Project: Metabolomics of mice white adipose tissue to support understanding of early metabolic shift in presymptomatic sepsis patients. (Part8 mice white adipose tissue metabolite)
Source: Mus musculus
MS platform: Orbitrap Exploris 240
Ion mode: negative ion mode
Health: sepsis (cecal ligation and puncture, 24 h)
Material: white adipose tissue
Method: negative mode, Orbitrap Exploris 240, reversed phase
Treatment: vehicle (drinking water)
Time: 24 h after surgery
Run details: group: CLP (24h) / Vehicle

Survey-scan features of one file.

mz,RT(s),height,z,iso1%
177.957,3,6.1e5,-,-
167.928,3,3.9e5,-,-
221.947,4,1.3e6,-,-
211.918,4,6.6e5,-,-
102.949,4,4.7e5,-,-
213.915,4,2.3e5,-,-
102.949,6,5.5e5,-,-
152.979,6,2.7e5,-,-
145.931,7,2.3e6,-,-
132.868,7,1.1e6,-,-
231.932,7,6.1e5,-,-
304.869,7,2.5e5,-,-
187.942,8,5.0e5,-,-
511.793,8,2.1e5,1,20
146.939,9,2.2e6,1,2
190.928,9,1.3e6,1,3
102.949,9,7.0e5,-,-
336.859,9,6.9e5,1,12
180.900,9,3.8e5,-,-
326.830,9,2.5e5,-,-
307.856,9,2.3e5,-,-
136.910,9,2.2e5,-,-
656.715,9,2.2e5,1,28
98.907,9,3.2e5,-,-
112.986,10,3.1e5,-,-
132.868,14,1.9e6,-,-
134.865,14,1.9e6,-,-
155.874,14,8.1e5,-,-
157.872,14,5.8e5,-,-
136.863,14,5.7e5,-,-
102.949,14,5.1e5,-,-
232.764,14,2.9e5,-,-
234.761,14,2.3e5,-,-
125.873,16,8.8e5,-,-
198.936,20,9.7e5,-,-
112.986,20,3.4e5,-,-
170.941,23,2.9e5,-,-
229.874,23,2.3e5,-,-
102.949,24,3.7e5,-,-
135.902,33,1.9e6,-,-
127.870,33,8.8e5,1,3
197.902,33,6.2e5,-,-
125.873,33,1.5e6,-,-
199.899,40,2.2e5,-,-
187.874,42,2.3e5,-,-
127.870,43,9.9e5,-,-
137.899,45,6.0e5,1,3
225.897,50,2.3e6,-,-
215.868,50,1.7e6,1,2
227.894,51,7.0e5,-,-
112.986,54,5.7e5,-,-
68.996,54,2.9e5,-,-
137.899,56,5.1e5,-,-
135.902,56,1.5e6,-,-
127.870,56,7.9e5,-,-
205.840,56,4.7e5,-,-
207.837,56,4.6e5,-,-
68.996,58,3.3e5,-,-
174.956,61,1.1e7,1,3
235.926,61,2.5e6,1,4
146.961,61,2.2e6,-,-
158.978,61,2.0e6,1,13
288.936,61,1.1e6,1,16
207.931,61,9.3e5,1,2
304.914,61,9.2e5,1,3
130.984,61,8.4e5,1,13
272.959,61,5.2e5,1,28
320.886,61,3.9e5,-,-
418.894,61,3.3e5,1,19
434.870,61,3.1e5,1,9
114.989,61,2.8e5,1,13
163.941,61,2.7e5,-,-
178.949,61,2.3e5,-,-
136.872,61,2.1e5,-,-
170.833,62,2.7e5,-,-
155.874,63,7.6e5,-,-
157.872,63,5.6e5,-,-
178.880,64,7.9e5,-,-
121.913,64,4.8e5,-,-
394.891,64,2.4e5,-,-
242.943,64,2.2e5,-,-
112.986,65,2.7e7,1,2
248.960,65,9.2e6,1,4
316.948,65,4.9e6,-,-
180.973,65,3.8e6,1,3
254.926,65,2.5e6,-,-
384.935,65,2.1e6,-,-
332.922,65,1.9e6,-,-
264.934,65,1.8e6,-,-
468.897,65,1.7e6,-,-
536.884,65,1.4e6,-,-
400.909,65,1.4e6,-,-
322.914,65,1.3e6,-,-
406.875,65,6.3e5,-,-
327.010,65,2.5e5,-,-
96.970,65,6.5e6,-,-
164.957,65,2.5e6,-,-
78.959,65,1.3e6,-,-
102.957,66,2.7e6,-,-
92.928,67,4.1e6,-,-
94.925,67,3.0e6,-,-
215.033,67,2.8e6,-,-
259.022,67,1.4e6,1,10
217.030,67,9.8e5,1,12
154.928,67,7.3e5,-,-
140.012,67,7.0e5,-,-
132.946,67,3.1e5,-,-
273.038,67,2.2e5,-,-
160.842,67,4.3e7,1,2
164.836,67,1.4e7,1,2
158.847,67,2.3e6,-,-
181.966,67,1.7e6,-,-
132.868,67,1.6e6,-,-
134.865,67,1.0e6,-,-
229.012,67,1.0e6,-,-
171.006,67,7.6e5,-,-
183.963,67,5.4e5,-,-
225.062,67,5.0e5,-,-
136.863,67,3.9e5,-,-
104.035,67,3.5e5,-,-
191.020,67,3.0e5,-,-
201.071,67,2.5e5,-,-
197.808,68,1.4e8,1,2
195.811,68,1.2e8,1,2
124.007,68,1.7e7,1,2
201.802,68,1.5e7,1,2
193.816,68,6.9e6,-,-
202.079,68,2.4e6,1,16
132.030,68,1.1e6,-,-
271.004,68,1.1e6,-,-
249.022,68,5.1e5,-,-
199.793,68,4.6e5,-,-
243.966,68,2.9e5,-,-
191.995,68,2.6e5,-,-
168.043,69,8.0e5,-,-
154.062,69,2.7e5,-,-
228.064,69,5.5e5,-,-
300.049,69,3.6e5,-,-
214.049,69,3.0e5,-,-
108.012,70,3.8e5,-,-
207.837,71,4.9e6,1,2
205.840,71,4.6e6,-,-
163.847,71,1.8e6,-,-
161.850,71,1.8e6,-,-
165.844,71,6.1e5,-,-
218.817,71,3.5e5,-,-
220.814,71,3.4e5,-,-
179.842,71,2.8e5,-,-
96.960,71,2.8e5,-,-
203.844,71,2.6e5,-,-
177.845,71,2.2e5,-,-
145.062,71,2.1e6,1,8
127.870,71,1.1e6,-,-
324.094,71,3.4e5,-,-
257.819,72,6.3e5,-,-
173.104,72,4.6e5,-,-
118.051,72,4.0e5,-,-
255.822,73,6.8e5,-,-
187.861,73,5.0e5,-,-
155.874,73,3.4e5,-,-
189.858,73,3.0e5,-,-
157.872,73,2.3e5,-,-
292.072,73,2.1e5,-,-
302.101,73,4.9e6,1,9
242.080,73,2.3e6,1,8
146.046,73,2.1e6,-,-
231.932,73,1.8e6,-,-
187.942,73,1.5e6,-,-
215.033,73,9.7e5,-,-
151.077,73,5.1e5,-,-
235.942,73,2.1e5,-,-
224.803,74,2.5e6,-,-
226.801,74,1.8e6,-,-
179.056,74,6.5e5,1,7
89.024,74,4.6e5,-,-
68.996,74,3.7e5,-,-
228.799,74,3.6e5,-,-
217.030,74,3.0e5,-,-
316.739,75,6.3e6,-,-
126.905,75,3.6e6,-,-
318.737,75,3.0e6,-,-
303.921,75,2.4e6,1,7
287.747,75,1.9e6,-,-
289.744,75,1.7e6,-,-
339.898,75,1.3e6,1,9
252.778,75,8.0e5,-,-
291.741,75,5.4e5,-,-
254.775,75,5.4e5,-,-
343.891,75,4.0e5,1,11
307.915,75,2.5e5,-,-
259.816,75,2.1e5,-,-
185.875,75,2.7e5,1,21
223.849,75,2.4e5,-,-
267.944,75,2.2e5,-,-
221.852,75,2.2e5,-,-
247.810,76,3.8e5,-,-
225.099,76,2.3e5,-,-
194.103,77,2.7e5,-,-
125.873,79,2.1e6,1,3
215.869,79,1.8e6,1,2
